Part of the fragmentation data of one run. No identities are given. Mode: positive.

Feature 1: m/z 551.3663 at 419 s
[155.0178,35], [168.0780,33], [184.0734,100], [208.0028,61], [208.9964,33], [279.1492,48], [293.1733,69], [341.3116,61], [365.3058,41], [367.3189,39],
[437.1244,37], [461.2577,50], [467.8739,33], [548.3887,40]

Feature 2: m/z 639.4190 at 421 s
[278.1482,85], [299.1970,93], [344.0743,60], [362.8493,65], [365.1290,62], [366.1368,60], [367.1359,73], [371.1727,82], [397.2129,91], [441.8689,75],
[491.7503,84], [514.1784,60], [553.2223,60], [610.4333,100]

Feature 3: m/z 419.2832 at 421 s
[142.0578,88], [147.1145,92], [149.0180,88], [183.1319,82], [207.0962,92], [235.1356,90], [242.2105,88], [257.1439,100], [268.1680,92], [294.1351,82],
[300.1975,80], [337.0375,86], [382.3681,88], [414.2988,90]

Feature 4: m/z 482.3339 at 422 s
[104.1058,23], [123.1195,15], [131.0864,15], [135.9359,15], [155.0117,17], [165.0909,18], [184.0724,39], [308.2894,24], [339.2864,52], [340.2927,16],
[341.3040,100], [342.3055,45], [439.3335,17], [480.5562,16]

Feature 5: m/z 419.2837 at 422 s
[124.9593,20], [127.0392,25], [149.0473,19], [171.0614,22], [176.0298,22], [186.0661,22], [235.1602,22], [246.9356,24], [285.1190,24], [333.8915,18],
[377.1635,18], [377.2292,19], [417.1317,21], [419.2797,100]

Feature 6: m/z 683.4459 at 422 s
[186.0579,52], [255.2169,52], [256.0920,60], [280.3002,55], [285.1997,61], [317.2619,49], [350.1708,52], [391.1517,44], [413.2621,100], [560.1069,57],
[598.7349,56], [600.1773,52], [632.0990,47], [676.2065,59]

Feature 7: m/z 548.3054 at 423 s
[146.9817,20], [176.9896,19], [184.0749,19], [189.9919,15], [195.0033,18], [207.9984,54], [291.2422,16], [341.3025,62], [367.3148,42], [434.1839,15],
[443.2463,32], [461.2646,100], [462.2702,16], [463.2659,16]

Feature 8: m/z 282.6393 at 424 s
[136.9310,100], [151.0757,36], [169.0447,40], [171.0900,39], [184.0738,36], [189.1218,38], [190.9601,33], [191.9460,36], [212.9949,37], [213.8469,44],
[228.9799,65], [236.0216,44], [238.1330,37], [267.1819,42]

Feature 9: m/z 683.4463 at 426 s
[125.0594,57], [184.0732,58], [260.9496,54], [267.1559,53], [293.1769,51], [296.2623,73], [301.1537,51], [376.2401,90], [381.2095,62], [408.1844,52],
[413.2570,100], [450.2340,53], [546.3672,68], [661.3522,57]

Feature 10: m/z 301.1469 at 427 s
[136.9309,100], [137.1363,18], [138.9439,17], [147.9825,18], [149.1323,19], [154.9423,92], [154.9979,17], [155.0450,18], [156.0055,16], [184.0670,18],
[192.9584,24], [193.9642,18], [210.9646,26], [217.0516,27]

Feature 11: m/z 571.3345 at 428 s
[164.0950,8], [184.0742,9], [235.0015,9], [293.1743,52], [294.1691,17], [295.1900,8], [301.1414,100], [302.1418,18], [320.1612,8], [389.3030,8],
[465.2358,11], [483.2455,29], [509.2937,8], [525.3500,8]

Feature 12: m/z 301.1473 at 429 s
[104.1109,29], [118.9197,43], [125.0008,42], [136.9314,100], [154.9411,96], [157.0986,23], [158.1556,23], [160.9905,23], [172.9533,87], [179.0047,27],
[192.9618,86], [197.0140,23], [218.0731,30], [228.9773,29]

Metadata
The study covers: Acropora, Porites
Acquired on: maXis
Setting: Flint island
Method: maXis qTOF positive mode
Extract: 70% methanol
Material: coral or algae tissue disc
Transect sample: A
Project: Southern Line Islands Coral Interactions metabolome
